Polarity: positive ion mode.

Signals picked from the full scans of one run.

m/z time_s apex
297.084 22 3.5e1
114.959 26 3.7e1
141.964 28 6.8e1
154.965 36 3.2e1
297.083 37 3.0e1
223.988 43 3.6e2
200.973 43 1.5e2
225.989 43 1.5e2
444.875 43 1.2e2
110.002 44 7.7e2
198.937 44 6.4e2
182.961 44 5.0e2
214.917 44 3.1e2
146.165 44 2.9e2
442.877 44 2.8e2
111.011 44 2.7e2
112.007 44 2.6e2
125.987 44 2.5e2
398.904 44 2.2e2
556.858 44 2.1e2
328.897 44 2.1e2
184.961 44 1.9e2
312.920 44 1.9e2
183.964 44 1.8e2
638.879 44 1.7e2
400.906 44 1.5e2
572.835 44 1.5e2
426.900 44 1.4e2
128.021 44 1.3e2
654.858 44 1.3e2
384.924 44 1.1e2
239.967 44 9.4e1
540.881 44 9.3e1
344.876 44 8.9e1
427.901 44 7.8e1
114.989 44 7.7e1
219.028 49 9.3e1
147.075 51 5.4e2
102.054 51 1.2e2
120.065 51 1.1e2
134.045 51 7.1e1
642.970 52 5.7e1
455.113 53 6.7e2
104.105 53 3.9e2
265.016 55 1.8e2
264.022 55 1.5e2
476.008 56 1.5e3
116.069 56 2.7e2
802.139 56 1.7e2
490.174 56 1.4e2
244.093 56 1.3e2
189.038 56 4.1e1
381.075 57 1.4e3
513.965 57 1.2e3
968.978 57 2.0e2
935.030 57 1.8e2
970.983 57 1.7e2
988.971 57 1.5e2
937.014 57 1.5e2
499.956 57 1.4e2
460.026 57 1.1e2
972.987 57 9.7e1
700.042 57 7.2e1
249.037 57 6.9e1
718.024 57 4.4e1
118.086 58 1.7e2
451.043 58 4.5e1
517.967 58 3.4e1
291.018 59 5.4e1
277.031 60 1.8e2
261.000 61 5.5e1
533.065 62 7.6e1
340.999 63 2.9e1
396.992 66 9.0e1
398.986 67 4.5e1
324.969 68 2.4e2
231.973 68 8.0e1
277.972 68 6.2e1
627.992 68 4.7e1
236.953 68 3.3e1
494.974 69 3.4e1
495.969 71 4.7e1
184.984 76 4.7e1
118.086 77 1.4e2
479.960 78 1.7e2
718.020 78 7.9e1
481.949 78 7.6e1
479.968 79 8.2e1
130.086 80 1.5e2
454.998 83 7.4e1
230.991 83 5.1e1
147.074 84 4.4e1
732.038 85 3.9e1
157.975 86 1.2e2
150.057 86 7.3e1
199.000 86 2.9e1
148.061 87 5.5e1
308.089 88 4.8e2
380.111 88 5.5e1
289.982 89 9.9e1
